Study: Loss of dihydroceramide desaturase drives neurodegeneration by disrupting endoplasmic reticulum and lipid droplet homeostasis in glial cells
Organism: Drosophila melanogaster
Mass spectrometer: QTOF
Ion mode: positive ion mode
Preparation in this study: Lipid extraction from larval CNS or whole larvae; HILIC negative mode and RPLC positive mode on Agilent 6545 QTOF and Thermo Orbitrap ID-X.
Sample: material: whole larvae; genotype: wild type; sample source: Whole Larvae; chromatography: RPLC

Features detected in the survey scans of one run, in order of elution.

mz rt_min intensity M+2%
107.085 15.58 1.5e3 -
497.420 15.58 1.5e3 -
479.409 15.59 6.6e3 -
419.316 15.59 6.2e3 -
271.227 15.59 5.4e3 -
570.455 15.59 3.8e3 -
1027.814 15.59 6.9e3 27
681.494 15.59 6.7e3 11
403.233 15.59 3.1e3 -
651.351 15.59 1.4e3 -
274.157 15.59 1.4e3 -
90.119 15.59 1.3e3 -
599.389 15.60 9.4e3 8
795.514 15.60 8.5e3 14
773.533 15.60 6.3e3 14
139.123 15.60 3.3e3 -
391.284 15.60 2.2e3 -
368.425 15.60 2.2e3 -
121.101 15.60 2.0e3 -
667.375 15.60 1.9e3 -
81.070 15.60 1.7e3 -
512.503 15.60 1.6e3 -
1060.856 15.60 1.4e3 -
572.484 15.60 1.3e3 -
596.525 15.61 5.6e3 -
582.509 15.61 5.6e3 19
209.190 15.61 4.8e3 -
125.107 15.61 4.2e3 -
575.409 15.61 3.5e3 -
817.496 15.61 2.8e3 -
97.075 15.61 2.7e3 -
593.373 15.61 2.6e3 -
97.064 15.61 2.3e3 -
1065.811 15.61 1.8e3 -
109.101 15.61 1.7e3 -
567.472 15.61 1.6e3 -
85.910 15.61 1.6e3 -
571.455 15.61 1.5e3 -
152.107 15.61 1.4e3 -
142.159 15.61 1.4e3 -
228.196 15.61 1.3e3 -
191.180 15.62 3.6e3 -
131.112 15.62 3.5e3 -
568.492 15.62 3.3e3 -
113.081 15.62 2.8e3 -
301.238 15.62 2.5e3 -
589.360 15.62 2.5e3 -
577.397 15.62 2.2e3 -
661.359 15.62 2.0e3 -
488.395 15.62 1.7e3 -
95.085 15.62 1.4e3 -
302.305 15.62 1.3e3 -
274.274 15.63 4.6e3 -
729.346 15.63 2.6e3 -
521.385 15.64 3.0e3 -
201.103 15.64 2.6e3 -
160.181 15.64 1.5e3 -
616.379 15.64 2.6e3 -
385.379 15.64 1.4e3 -
88.087 15.65 3.9e3 -
111.091 15.65 2.3e3 -
155.129 15.65 2.1e3 -
57.070 15.65 1.9e3 -
576.413 15.65 1.7e3 -
506.420 15.65 1.6e3 -
110.009 15.65 1.4e3 -
104.107 15.66 1.6e3 -
226.952 15.66 1.5e3 -
698.496 15.67 8.3e3 16
768.575 15.67 5.2e3 -
85.051 15.67 3.0e3 -
490.337 15.67 1.7e3 -
103.956 15.67 1.3e3 -
220.935 15.68 1.6e3 -
739.522 15.68 1.5e3 -
93.037 15.68 1.5e3 -
135.084 15.69 2.1e3 -
425.215 15.69 1.6e3 -
810.575 15.69 1.4e3 -
397.378 15.69 1.3e3 -
241.222 15.69 1.3e3 -
317.241 15.69 2.0e3 -
441.298 15.69 1.9e3 -
239.225 15.70 3.4e3 -
686.182 15.70 2.2e3 -
764.580 15.70 1.5e3 -
225.209 15.71 1.6e3 -
662.607 15.71 1.4e3 -
360.363 15.72 2.1e3 -
136.112 15.72 1.7e3 -
808.522 15.73 3.6e3 -
744.494 15.73 2.5e3 -
138.092 15.73 2.1e3 -
81.913 15.73 1.4e3 -
118.123 15.74 2.1e3 -
101.115 15.74 1.3e3 -
552.463 15.75 3.4e3 -
573.391 15.75 2.2e3 -
809.524 15.75 1.7e3 -
841.642 15.76 4.9e3 20
778.477 15.76 4.6e3 20
720.540 15.76 3.4e3 21
827.627 15.76 3.1e3 -
123.089 15.76 2.1e3 -
800.460 15.76 1.6e3 -
920.460 15.76 1.5e3 -
557.418 15.77 5.6e3 -
599.503 15.77 2.8e3 -
1237.822 15.77 2.6e3 34
497.421 15.77 2.6e3 -
504.353 15.77 1.5e3 -
85.075 15.77 1.4e3 -
609.593 15.78 3.6e3 -
852.476 15.78 2.5e3 -
595.577 15.78 2.4e3 -
600.514 15.78 2.1e3 -
547.428 15.78 2.0e3 -
938.467 15.78 1.7e3 -
1480.036 15.78 1.4e3 -
1294.907 15.78 1.4e3 -
479.410 15.79 8.7e3 9
1215.768 15.79 8.0e3 43
552.509 15.79 3.5e3 -
1026.867 15.79 2.9e3 35
566.526 15.79 2.3e3 -
584.526 15.79 1.5e3 -
1251.839 15.79 1.5e3 58
1231.741 15.79 4.9e3 42
598.541 15.79 4.4e3 -
122.054 15.79 1.7e3 -
624.592 15.79 1.7e3 -
541.460 15.79 1.5e3 -
546.428 15.80 5.1e3 -
479.440 15.80 4.6e3 -
304.300 15.80 2.6e3 -
131.163 15.80 2.3e3 -
587.389 15.80 2.0e3 -
457.461 15.81 5.4e3 -
563.409 15.81 1.4e3 -
851.251 15.82 6.5e3 46
545.418 15.82 2.5e3 -
583.434 15.82 2.1e3 -
850.251 15.83 7.5e3 -
749.518 15.83 3.1e3 -
123.086 15.83 1.6e3 -
958.497 15.84 1.4e3 -
936.501 15.84 1.4e3 -
890.510 15.84 8.5e3 21
942.526 15.84 2.6e3 -
855.486 15.84 2.2e3 -
854.248 15.84 1.4e3 -
839.512 15.85 1.0e4 14
812.496 15.85 7.6e3 -
773.516 15.85 3.4e3 -
724.489 15.85 2.8e3 -
874.487 15.85 2.4e3 -
1135.285 15.85 1.4e3 -
930.499 15.86 3.8e3 -
542.442 15.86 3.3e3 -
852.503 15.86 2.4e3 -
1124.293 15.86 1.9e3 -
815.497 15.86 1.5e3 -
776.590 15.87 1.9e3 -
1501.059 15.87 1.6e3 -
786.526 15.87 1.5e3 -
819.515 15.87 1.4e3 -
1490.566 15.88 3.7e3 -
862.657 15.88 2.0e3 -
817.510 15.88 1.6e3 -
1498.553 15.88 1.4e3 -
681.573 15.88 1.9e3 -
1503.061 15.88 1.7e3 -
1472.067 15.89 4.9e3 40
1149.791 15.89 2.8e3 -
1494.055 15.89 2.8e3 70
1517.059 15.89 2.6e3 -
1521.078 15.89 2.4e3 -
680.546 15.90 3.1e3 -
785.521 15.90 2.3e3 -
1475.085 15.91 9.6e3 -
745.050 15.91 4.4e3 -
1151.295 15.91 2.3e3 -
1515.063 15.91 1.5e3 -
1528.570 15.91 1.4e3 -
1109.317 15.92 8.3e3 -
751.529 15.92 4.3e3 -
1517.568 15.92 2.4e3 -
1521.581 15.92 1.8e3 -
184.074 15.93 7.6e3 -
125.000 15.93 1.4e3 -
1483.067 15.93 1.4e3 -
1143.306 15.93 3.7e3 -
1494.568 15.93 1.9e3 -
1122.316 15.94 5.4e3 -
1489.092 15.94 4.7e3 -
800.529 15.94 2.8e3 -
1515.563 15.94 2.4e3 -
1117.301 15.94 2.3e3 -
385.755 15.94 1.8e3 -
1529.072 15.94 1.8e3 -
1520.074 15.94 1.7e3 -
816.506 15.95 2.8e3 -
1150.292 15.95 2.3e3 -
786.024 15.95 2.2e3 -
1189.298 15.95 2.0e3 -
1149.289 15.95 1.9e3 -
1554.067 15.95 1.9e3 -
1128.296 15.95 1.9e3 -
941.470 15.95 1.4e3 -
1154.302 15.96 3.3e3 -
931.502 15.96 2.0e3 -
1162.797 15.96 2.0e3 -
1155.806 15.96 2.0e3 -
763.025 15.96 1.8e3 -
1554.569 15.96 1.7e3 -
1122.819 15.97 2.2e3 -
853.507 15.97 1.9e3 -
861.656 15.98 3.5e3 -
952.481 15.98 2.2e3 -
801.532 15.98 1.7e3 -
855.489 15.98 1.5e3 -
791.610 15.98 7.8e3 -
813.499 15.98 3.4e3 -
814.495 15.98 3.1e3 -
131.163 15.98 1.9e3 -
339.346 15.98 1.6e3 -
868.515 15.98 1.4e3 -
884.495 15.98 1.4e3 -
885.499 15.98 1.3e3 -
890.510 15.99 6.7e3 -
257.212 15.99 5.8e3 -
840.514 15.99 4.8e3 -
274.274 15.99 1.9e3 -
575.390 15.99 1.7e3 -
1499.090 15.99 1.6e3 -
1489.598 15.99 1.6e3 -
296.259 15.99 1.4e3 -
875.493 15.99 1.3e3 -
523.376 16.00 7.7e3 -
1133.318 16.00 6.0e3 -
285.243 16.00 5.9e3 -
991.814 16.00 3.6e3 -
485.421 16.00 2.5e3 -
368.425 16.00 1.6e3 -
1123.327 16.00 1.6e3 -
403.234 16.00 1.4e3 -
859.529 16.01 4.1e3 -
1512.599 16.01 2.4e3 -
545.419 16.01 1.7e3 -
85.910 16.01 1.4e3 -
1512.096 16.02 6.6e3 68
757.054 16.02 6.1e3 -
838.509 16.02 5.9e3 -
841.515 16.02 1.8e3 -
1175.807 16.02 1.5e3 -
97.075 16.02 1.5e3 -
881.506 16.02 1.3e3 -
867.529 16.02 1.3e3 -
1146.325 16.03 8.3e3 -
917.529 16.03 2.9e3 -
1135.328 16.03 2.3e3 -
135.084 16.03 1.5e3 -
578.479 16.03 1.5e3 -
1180.319 16.03 1.4e3 -
837.548 16.03 6.0e3 -
878.520 16.03 2.3e3 -
282.280 16.03 1.5e3 -
854.575 16.04 5.4e3 -
1514.610 16.04 4.4e3 -
1525.103 16.04 2.5e3 -
758.057 16.04 1.6e3 -
1169.320 16.04 1.4e3 -
100.076 16.04 1.4e3 -
542.442 16.05 5.0e3 -
843.524 16.06 1.6e3 -
541.465 16.06 1.5e3 -
777.544 16.07 5.2e3 -
1193.828 16.07 3.9e3 -
1167.820 16.07 2.0e3 -
1530.120 16.07 1.9e3 -
1527.116 16.08 7.7e3 -
1148.339 16.08 6.3e3 -
1156.323 16.08 2.6e3 -
1569.598 16.08 2.4e3 -
1568.095 16.08 2.1e3 -
1546.599 16.08 1.4e3 -
543.445 16.08 1.6e3 -
1606.097 16.08 1.5e3 -
1161.339 16.09 5.6e3 -
778.045 16.09 4.0e3 -
804.050 16.09 1.9e3 -
1535.604 16.09 1.9e3 -
1191.823 16.09 1.4e3 -
1156.826 16.10 3.4e3 -
1581.101 16.10 2.0e3 -
1167.318 16.10 1.7e3 -
1572.103 16.10 1.4e3 -
771.064 16.11 4.1e3 -
1149.843 16.11 4.0e3 -
1191.321 16.11 2.3e3 -
1568.594 16.11 1.8e3 -
827.546 16.11 1.6e3 -
842.521 16.12 2.9e3 -
1189.314 16.12 2.5e3 -
1188.311 16.12 2.1e3 -
1150.343 16.12 2.0e3 -
1202.823 16.12 1.7e3 -
789.040 16.12 1.5e3 -
728.522 16.13 9.6e3 -
722.560 16.13 3.5e3 -
664.492 16.13 5.3e3 -
398.763 16.13 2.4e3 -
1607.100 16.13 2.1e3 -
1567.593 16.13 2.0e3 -
879.524 16.13 1.8e3 -
1227.318 16.13 1.7e3 -
1188.813 16.14 2.8e3 -
1201.818 16.14 1.7e3 -
978.496 16.14 1.7e3 -
1184.333 16.14 1.6e3 -
956.514 16.15 3.4e3 -
1182.329 16.15 3.4e3 -
1193.326 16.15 2.9e3 -
818.627 16.15 2.4e3 -
1224.814 16.15 1.4e3 -
1183.832 16.16 3.1e3 -
1194.830 16.16 1.8e3 -
1581.602 16.16 1.7e3 -
826.543 16.17 2.3e3 -
864.514 16.17 1.9e3 -
880.590 16.18 6.2e3 -
888.674 16.18 2.2e3 -
718.537 16.18 1.5e3 -
863.564 16.18 4.6e3 -
658.524 16.18 2.3e3 -
885.545 16.19 2.2e3 -
803.549 16.19 1.9e3 -
812.039 16.19 1.9e3 -
802.605 16.19 1.6e3 -
1441.071 16.19 1.6e3 -
1224.313 16.19 1.4e3 -
520.509 16.20 1.8e3 -
457.462 16.20 1.6e3 -
763.583 16.21 5.5e3 -
1419.089 16.21 2.2e3 -
1161.840 16.21 2.0e3 -
1490.593 16.21 1.8e3 -
1122.304 16.21 1.4e3 -
764.547 16.22 2.3e3 -
1111.313 16.22 1.7e3 -
683.510 16.23 7.9e3 -
887.670 16.23 3.8e3 -
957.517 16.23 1.7e3 -
850.544 16.23 3.0e3 -
1504.112 16.23 1.6e3 -
967.485 16.23 1.6e3 -
865.528 16.24 6.9e3 17
838.512 16.24 5.7e3 -
900.502 16.24 1.7e3 -
881.503 16.24 1.4e3 -
391.285 16.24 1.4e3 -
97.075 16.24 1.3e3 -
916.525 16.25 4.5e3 -
1504.580 16.25 2.6e3 -
176.971 16.25 1.7e3 -
1125.300 16.26 2.4e3 -
1492.035 16.26 2.2e3 58
1136.295 16.26 1.6e3 -
968.541 16.26 1.5e3 -
775.054 16.26 1.4e3 -
1172.338 16.27 2.0e3 -
131.163 16.27 2.0e3 -
609.593 16.27 1.8e3 -
673.543 16.27 1.5e3 -
149.023 16.27 1.5e3 -
601.406 16.27 1.5e3 -
1564.124 16.27 1.4e3 -
104.107 16.27 1.4e3 -
758.015 16.27 1.3e3 -
1448.068 16.27 7.1e3 46
1470.050 16.27 4.5e3 50
123.089 16.27 1.4e3 -
1517.584 16.27 1.3e3 -
793.560 16.28 6.1e3 -
734.471 16.28 5.4e3 -
1043.845 16.28 4.4e3 30
612.556 16.28 3.4e3 -
783.070 16.28 2.3e3 -
545.417 16.28 2.1e3 -
1138.305 16.28 1.3e3 -
511.436 16.29 6.4e3 -
93.037 16.29 1.3e3 -
728.462 16.30 5.2e3 -
1401.987 16.30 5.2e3 42
1185.346 16.30 1.5e3 -
85.910 16.30 1.4e3 -
1530.594 16.30 1.3e3 -
1542.145 16.31 7.5e3 49
540.461 16.31 3.6e3 -
568.457 16.33 7.9e3 -
